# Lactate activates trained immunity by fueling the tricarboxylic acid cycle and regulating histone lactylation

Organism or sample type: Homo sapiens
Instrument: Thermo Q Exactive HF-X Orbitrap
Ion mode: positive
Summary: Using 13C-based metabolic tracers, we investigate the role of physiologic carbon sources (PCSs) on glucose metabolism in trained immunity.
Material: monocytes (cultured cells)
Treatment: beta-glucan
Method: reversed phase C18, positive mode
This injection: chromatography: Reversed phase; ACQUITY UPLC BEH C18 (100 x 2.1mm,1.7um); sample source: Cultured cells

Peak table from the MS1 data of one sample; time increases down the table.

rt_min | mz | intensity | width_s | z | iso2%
12.62 | 902.5831 | 6.9e4 | 16 | 1 | -
12.62 | 847.0978 | 6.1e4 | 7 | - | -
12.62 | 828.0932 | 5.2e4 | 5 | - | -
12.62 | 977.5418 | 4.8e4 | 10 | 1 | -
12.62 | 812.5560 | 4.7e4 | 13 | - | -
12.62 | 781.5857 | 3.1e4 | 11 | - | -
12.62 | 672.5551 | 2.3e4 | 13 | - | -
12.62 | 829.5953 | 2.0e4 | 12 | - | -
12.62 | 805.5920 | 1.8e4 | 12 | - | -
12.62 | 845.5881 | 1.3e4 | 11 | - | -
12.65 | 863.5762 | 1.8e5 | 6 | 2 | -
12.65 | 935.5441 | 1.3e5 | 8 | - | -
12.65 | 936.5423 | 1.3e5 | 12 | 1 | -
12.65 | 863.0738 | 1.0e5 | 6 | - | -
12.65 | 848.0983 | 7.0e4 | 6 | - | -
12.65 | 1004.5284 | 4.6e4 | 12 | 1 | -
12.65 | 897.0696 | 3.8e4 | 12 | - | -
12.65 | 889.5802 | 3.4e4 | 7 | - | -
12.65 | 885.5698 | 3.0e4 | 8 | - | -
12.65 | 818.0670 | 2.7e4 | 14 | - | -
12.65 | 820.6653 | 2.6e4 | 6 | - | -
12.65 | 988.5536 | 2.5e4 | 6 | - | -
12.65 | 832.0741 | 2.4e4 | 13 | - | -
12.65 | 833.0687 | 2.1e4 | 6 | - | -
12.65 | 919.5537 | 2.0e4 | 12 | - | -
12.68 | 938.5402 | 1.7e5 | 10 | 1 | 30
12.68 | 855.5875 | 1.6e5 | 7 | 2 | -
12.68 | 843.5856 | 1.4e5 | 5 | 2 | -
12.68 | 851.5749 | 1.4e5 | 9 | 2 | -
12.68 | 664.5866 | 8.2e4 | 8 | 1 | -
12.68 | 851.0736 | 7.9e4 | 7 | - | -
12.68 | 911.5414 | 7.6e4 | 8 | - | -
12.68 | 928.5571 | 7.1e4 | 7 | 2 | -
12.68 | 826.5685 | 6.7e4 | 5 | 2 | -
12.68 | 857.0951 | 6.4e4 | 7 | - | -
12.68 | 823.6005 | 4.8e4 | 8 | - | -
12.68 | 1003.5318 | 3.8e4 | 6 | - | -
12.68 | 845.0952 | 3.7e4 | 7 | - | -
12.68 | 921.0674 | 3.6e4 | 8 | - | -
12.68 | 843.0782 | 3.3e4 | 7 | - | -
